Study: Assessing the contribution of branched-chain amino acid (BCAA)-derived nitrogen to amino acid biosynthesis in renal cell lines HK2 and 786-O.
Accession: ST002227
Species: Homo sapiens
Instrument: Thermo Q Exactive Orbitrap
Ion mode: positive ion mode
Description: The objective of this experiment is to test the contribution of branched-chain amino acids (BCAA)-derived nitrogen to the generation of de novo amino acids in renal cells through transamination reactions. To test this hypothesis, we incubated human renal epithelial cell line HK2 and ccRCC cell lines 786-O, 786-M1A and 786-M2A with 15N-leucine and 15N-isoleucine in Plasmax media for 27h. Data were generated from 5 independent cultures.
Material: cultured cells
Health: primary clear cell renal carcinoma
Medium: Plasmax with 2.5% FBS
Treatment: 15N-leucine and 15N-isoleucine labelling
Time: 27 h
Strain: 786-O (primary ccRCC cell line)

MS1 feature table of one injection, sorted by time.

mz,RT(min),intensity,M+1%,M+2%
108.607,8.49,5.8e5,-,-
122.068,8.49,3.3e5,-,-
103.955,8.49,3.0e5,-,-
142.122,8.49,2.8e5,-,-
146.128,8.51,4.1e5,-,-
331.160,8.53,9.8e5,18,-
128.953,8.55,9.5e5,-,-
149.023,8.55,5.6e5,-,-
174.634,8.55,4.9e5,19,-
235.092,8.55,3.5e5,-,-
237.911,8.55,2.8e5,-,-
124.087,8.57,1.9e6,-,-
83.060,8.59,2.2e6,8,-
667.093,8.59,4.5e5,-,-
666.090,8.66,1.2e6,-,-
243.133,8.66,2.6e5,-,-
184.063,8.68,7.0e5,-,-
195.122,8.68,3.5e5,-,-
223.128,8.68,2.7e5,-,-
114.091,8.70,2.7e6,-,-
300.158,8.70,5.1e5,-,-
159.149,8.70,5.1e5,-,-
156.138,8.70,4.0e5,-,-
188.128,8.70,3.5e5,-,-
122.067,8.70,2.7e5,-,-
100.112,8.72,1.5e6,-,-
233.113,8.72,3.3e5,-,-
332.998,8.72,3.2e5,-,-
123.055,8.72,2.4e5,-,-
203.052,8.74,4.8e5,-,-
164.029,8.74,4.2e5,-,-
257.124,8.74,3.0e5,-,-
123.084,8.76,2.2e6,-,-
186.131,8.76,6.4e5,-,-
181.064,8.78,1.8e6,-,-
232.165,8.78,5.7e5,-,-
206.102,8.78,4.7e5,-,-
187.199,8.78,4.5e5,-,-
288.191,8.78,3.4e5,-,-
212.105,8.78,2.6e5,-,-
405.199,8.78,2.4e5,-,-
216.066,8.80,1.2e6,-,-
290.123,8.80,7.5e5,-,-
288.253,8.80,6.6e5,-,-
261.120,8.80,5.5e5,-,-
193.094,8.80,3.6e5,-,-
102.055,8.83,3.0e6,6,-
189.123,8.83,1.4e6,10,-
98.984,8.83,6.2e5,-,-
258.144,8.83,4.5e5,-,-
168.076,8.83,4.1e5,-,-
136.112,8.83,3.5e5,-,-
203.046,8.83,2.6e5,-,-
106.086,8.85,2.3e6,-,-
381.073,8.85,4.2e5,-,-
275.103,8.85,3.0e5,-,-
406.131,8.85,2.7e5,-,-
174.196,8.85,2.7e5,-,-
445.164,8.87,4.6e5,-,-
385.128,8.87,4.1e5,-,-
264.191,8.91,8.1e5,-,-
150.112,8.91,7.9e5,-,-
279.159,8.91,3.9e5,-,-
136.062,8.91,3.0e5,-,-
278.207,8.91,2.5e5,-,-
231.097,8.91,2.5e5,-,-
146.081,8.93,7.7e5,-,-
250.050,8.93,7.6e5,-,-
193.133,8.93,6.0e5,-,-
122.076,8.93,3.1e5,-,-
148.004,8.95,1.5e6,-,-
251.036,8.95,1.3e6,-,-
98.984,8.95,5.9e5,-,-
363.270,8.95,3.1e5,-,-
246.217,8.95,3.1e5,-,-
167.048,8.99,2.7e6,-,-
204.097,8.99,7.8e5,-,-
398.032,8.99,4.6e5,-,-
413.242,8.99,4.4e5,-,-
145.985,8.99,4.3e5,-,-
192.138,8.99,4.3e5,-,-
108.011,8.99,4.0e5,-,-
523.047,8.99,3.1e5,-,-
212.084,8.99,2.9e5,-,-
225.116,8.99,2.8e5,-,-
427.257,8.99,2.5e5,-,-
182.165,9.01,1.4e6,13,-
228.170,9.01,1.1e6,-,-
143.048,9.01,5.0e5,-,-
174.087,9.01,4.3e5,-,-
331.233,9.01,3.0e5,-,-
269.171,9.04,3.8e5,-,-
127.021,9.04,3.2e5,-,-
420.014,9.06,3.7e5,-,-
194.117,9.06,3.2e5,-,-
88.075,9.08,1.7e6,-,-
166.636,9.08,5.7e5,-,-
317.173,9.08,3.6e5,-,-
268.168,9.10,2.0e6,-,-
290.207,9.10,1.1e6,-,-
186.160,9.10,7.7e5,-,-
219.183,9.10,4.0e5,-,-
232.129,9.10,2.5e5,-,-
157.133,9.12,2.4e6,9,-
224.112,9.12,2.4e6,-,-
102.091,9.12,1.4e6,-,-
169.985,9.12,7.4e5,-,-
313.196,9.12,5.1e5,-,-
212.084,9.12,2.7e5,-,-
122.096,9.12,2.5e5,-,-
276.191,9.14,6.5e5,-,-
246.094,9.14,4.0e5,-,-
292.186,9.14,3.7e5,-,-
262.212,9.14,3.5e5,-,-
197.095,9.14,3.4e5,-,-
88.075,9.16,1.9e6,-,-
86.060,9.16,7.2e5,-,-
157.170,9.16,7.0e5,-,-
316.981,9.16,3.1e5,-,-
106.090,9.16,3.0e5,-,-
106.089,9.16,2.7e5,-,-
332.005,9.18,3.0e5,-,-
161.092,9.20,2.8e6,7,-
172.116,9.20,7.9e5,-,-
349.117,9.20,4.9e5,-,-
335.094,9.20,2.4e5,-,-
110.604,9.23,4.1e5,-,-
162.076,9.27,8.6e5,-,-
203.052,9.27,4.8e5,-,-
168.149,9.27,3.5e5,-,-
168.136,9.27,3.3e5,-,-
202.201,9.27,3.0e5,-,-
183.074,9.27,2.5e5,-,-
202.155,9.29,1.1e6,-,-
200.176,9.29,8.0e5,-,-
199.144,9.29,6.5e5,-,-
391.236,9.29,4.4e5,-,-
286.175,9.29,3.3e5,-,-
194.102,9.31,2.3e6,-,-
117.102,9.31,1.2e6,-,-
247.139,9.31,8.2e5,-,-
128.953,9.31,4.2e5,-,-
88.112,9.31,3.4e5,-,-
178.058,9.33,1.4e6,-,-
260.196,9.33,7.0e5,-,-
98.984,9.33,6.3e5,-,-
157.080,9.35,1.6e6,-,-
141.102,9.35,5.1e5,-,-
262.158,9.35,4.1e5,-,-
139.018,9.37,9.2e5,-,-
299.182,9.37,8.6e5,-,-
136.048,9.39,1.1e6,-,-
196.144,9.39,9.8e5,-,-
246.180,9.39,9.0e5,-,-
287.207,9.39,2.9e5,-,-
154.058,9.41,2.3e6,-,-
285.127,9.41,8.7e5,-,-
332.264,9.41,7.3e5,-,-
235.025,9.41,6.0e5,-,-
202.181,9.41,5.2e5,-,-
83.060,9.43,2.9e6,-,-
132.096,9.43,2.4e6,-,-
91.052,9.43,1.5e6,-,-
320.264,9.43,6.7e5,-,-
131.081,9.43,3.6e5,-,-
188.139,9.43,2.9e5,-,-
91.988,9.43,2.5e5,-,-
133.082,9.45,3.2e6,-,-
343.164,9.45,3.0e6,-,-
132.065,9.45,2.8e6,-,-
91.058,9.45,8.4e5,-,-
141.138,9.45,7.6e5,-,-
111.091,9.50,3.1e6,-,-
129.138,9.50,5.3e5,-,-
542.229,9.52,1.3e6,-,-
325.153,9.52,1.0e6,-,-
290.134,9.52,8.8e5,-,-
185.184,9.52,7.4e5,-,-
132.037,9.54,3.3e6,-,-
411.160,9.54,2.4e6,-,-
668.262,9.54,1.5e6,22,-
98.984,9.54,6.7e5,-,-
302.073,9.54,6.4e5,-,-
115.050,9.54,3.7e5,-,-
262.157,9.56,9.2e5,-,-
124.998,9.56,9.0e5,-,-
622.247,9.56,8.7e5,-,-
87.078,9.56,8.3e5,-,-
276.228,9.56,3.6e5,-,-
262.102,9.58,2.4e6,24,-
258.128,9.58,1.8e6,-,-
204.170,9.58,1.0e6,-,-
292.186,9.58,8.1e5,-,-
383.268,9.58,6.5e5,-,-
203.188,9.58,6.4e5,-,-
124.087,9.60,1.6e6,-,-
258.087,9.60,9.8e5,-,-
261.117,9.60,8.2e5,-,-
261.604,9.60,5.7e5,-,-
242.222,9.62,2.1e6,-,-
